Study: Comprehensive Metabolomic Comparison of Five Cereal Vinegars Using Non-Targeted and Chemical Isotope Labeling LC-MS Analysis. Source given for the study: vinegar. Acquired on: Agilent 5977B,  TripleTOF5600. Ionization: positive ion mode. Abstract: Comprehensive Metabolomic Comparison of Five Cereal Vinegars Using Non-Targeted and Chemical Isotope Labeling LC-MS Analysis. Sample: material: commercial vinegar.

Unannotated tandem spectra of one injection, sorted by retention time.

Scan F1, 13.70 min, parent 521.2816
86.0998;114
148.0579;64
155.1198;44
166.0870;90
207.0299;25
209.0604;101
264.1437;57
279.1709;58
294.1573;240
311.1808;123
339.1542;193
339.1843;64
486.2286;154
521.2771;999

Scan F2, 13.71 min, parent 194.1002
51.0256;154
55.9399;115
58.0708;164
65.0371;149
66.9405;25
72.9368;79
77.0395;863
79.0559;55
107.0488;934
134.8941;394
135.0433;999
165.0721;158

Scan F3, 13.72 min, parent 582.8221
582.3372;107
582.8220;999
583.0091;43

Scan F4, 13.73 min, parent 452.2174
70.0674;218
91.0585;17
151.0748;577
188.0638;95
205.0901;199
302.1308;60
302.1526;573
452.2130;999

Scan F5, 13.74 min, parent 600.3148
115.0899;27
116.0685;80
158.0958;140
158.1038;94
195.1479;35
254.0223;158
262.1226;80
264.1371;161
274.1432;164
275.1419;247
326.1989;90
428.2396;205
436.1299;104
459.1205;53
559.1966;440
582.3400;180
600.3143;999

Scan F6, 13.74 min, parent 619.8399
619.7841;27
619.8146;271
619.8439;999

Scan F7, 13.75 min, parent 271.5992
56.9678;308
57.0729;117
69.0708;129
81.9607;141
84.0431;285
91.0491;223
94.9805;152
103.0575;316
107.9727;121
109.9909;673
120.0776;341
125.0056;130
131.0428;134
137.0037;999
137.9764;342
152.9958;409
166.0182;200
181.0302;392
193.0256;216
198.0658;219
221.0539;173
267.0702;667

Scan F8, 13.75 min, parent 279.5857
57.0728;15
65.0422;37
71.9577;11
77.0396;11
80.0289;13
93.0339;29
120.0827;21
121.0297;80
149.0237;999
150.0253;43
154.0742;12
154.9919;33
171.0343;13
183.0488;21
197.0026;26
201.0484;105
252.0073;35

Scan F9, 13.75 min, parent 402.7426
70.0657;512
86.0994;218
116.0751;329
120.0785;155
128.1098;213
173.1174;186
173.1261;805
183.1172;127
201.1273;67
287.1505;717
295.0686;81
295.0929;242
313.0896;999
385.0625;185
385.0776;923
392.2487;280

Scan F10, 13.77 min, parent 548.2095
120.0830;78
203.1144;135
242.0509;589
355.1354;45
383.1341;139
401.2662;142
420.1717;194
489.1706;52
528.2302;109
548.2111;999

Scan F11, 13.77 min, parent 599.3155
116.0731;368
156.0815;213
158.0996;752
168.0806;222
173.0861;75
185.1082;814
193.1078;317
196.0745;160
254.0323;999
274.1454;660
298.1746;295
309.1585;401
326.1805;617
378.0875;332
599.3209;349

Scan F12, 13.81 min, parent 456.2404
70.0667;28
91.0539;32
119.0851;73
121.1061;56
133.0961;58
145.1049;41
147.0748;224
173.1021;44
173.1337;220
173.1439;66
183.1115;91
185.1309;69
215.1464;49
225.1395;38
228.1667;25
253.1981;80
281.1881;899
299.1969;247
299.2145;116
317.2117;999
335.2191;903
456.2417;323

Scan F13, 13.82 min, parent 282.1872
70.0670;50
84.9646;73
156.1429;371
157.1426;99
266.0246;65
282.1864;999

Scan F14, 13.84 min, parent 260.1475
74.0295;20
84.0829;65
130.0679;53
141.0517;195
143.0018;28
143.0759;349
144.0797;633
145.0911;56
155.0760;263
158.0869;147
158.1011;177
159.1014;999
167.0638;242
168.0784;228
169.0759;152
216.1057;138

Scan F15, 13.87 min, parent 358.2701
67.0566;21
86.0979;999
87.0442;12
110.0711;10
132.0991;36
152.0638;12
199.1811;981
227.1738;335
245.1788;143
245.1908;40
341.0854;135

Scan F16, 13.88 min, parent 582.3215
229.1569;15
580.4644;32
582.3140;999

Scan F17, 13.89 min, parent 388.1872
73.0504;236
101.0585;59
111.0480;61
129.0566;199
144.0806;123
147.0600;159
158.1004;229
178.9615;59
185.0914;79
205.0095;42
207.0341;63
213.0864;64
222.9494;109
241.1516;68
248.9939;138
250.9674;566
265.0174;119
266.9977;999
268.9849;48
285.0211;99
355.0688;975
371.0949;323

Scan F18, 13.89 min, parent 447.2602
70.0668;224
86.0966;59
86.1024;22
149.0213;29
157.1308;149
191.1127;22
263.1381;999

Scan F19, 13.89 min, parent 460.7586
70.0649;323
120.0823;100
173.1296;508
201.1192;64
215.1359;999
358.2112;86
392.2555;360

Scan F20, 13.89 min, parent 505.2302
84.0480;32
103.0514;24
120.0802;999
197.1200;41
197.1363;49
263.0991;94
281.0939;78
281.1113;426
344.2038;161
372.1856;22
372.1970;67
505.2253;26

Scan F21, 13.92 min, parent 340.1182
55.0194;23
108.0449;73
136.0361;12
136.0443;18
144.0440;101
151.0749;19
162.0524;33
162.0634;14
172.0368;38
190.0491;999
204.0631;79

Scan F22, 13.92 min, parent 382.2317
72.0838;51
120.0815;457
144.0964;465
166.0853;999

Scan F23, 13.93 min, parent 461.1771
219.0596;121
234.0830;75
234.0914;137
234.1074;25
461.1734;999

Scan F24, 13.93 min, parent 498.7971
86.0968;424
110.0701;192
199.1746;903
199.1889;129
220.1189;68
226.1076;206
226.1309;69
227.1737;999
248.1077;144
249.0949;685
301.1338;238
319.1311;694
329.1327;249
340.2433;337

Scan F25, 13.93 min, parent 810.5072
284.1984;65
297.1892;66
414.2207;143
414.2406;234
527.3095;220
608.3743;95
721.4772;360
810.5078;999

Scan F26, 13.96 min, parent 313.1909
72.9377;30
84.9574;16
91.0606;150
195.0887;122
212.0925;76
226.1140;26
313.1880;999

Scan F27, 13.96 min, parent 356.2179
56.0502;19
84.0462;224
86.0976;999
113.0660;26
129.0632;66
132.1014;467
141.0660;64
152.1058;31
188.0406;45
197.1261;589
225.1193;99
225.1410;12
245.1688;26
245.1927;142
269.1145;27
310.1668;29

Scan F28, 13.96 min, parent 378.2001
120.0816;19
154.0804;132
247.1062;56
265.1207;565
378.2002;999

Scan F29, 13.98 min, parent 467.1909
70.0672;43
120.0826;895
166.0871;132
421.1748;474
467.1866;999

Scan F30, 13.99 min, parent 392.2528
86.1013;120
93.0360;36
120.0810;313
149.0228;999
150.0276;656
219.0982;82
233.1618;169
233.1841;85
279.1683;93
279.1805;62
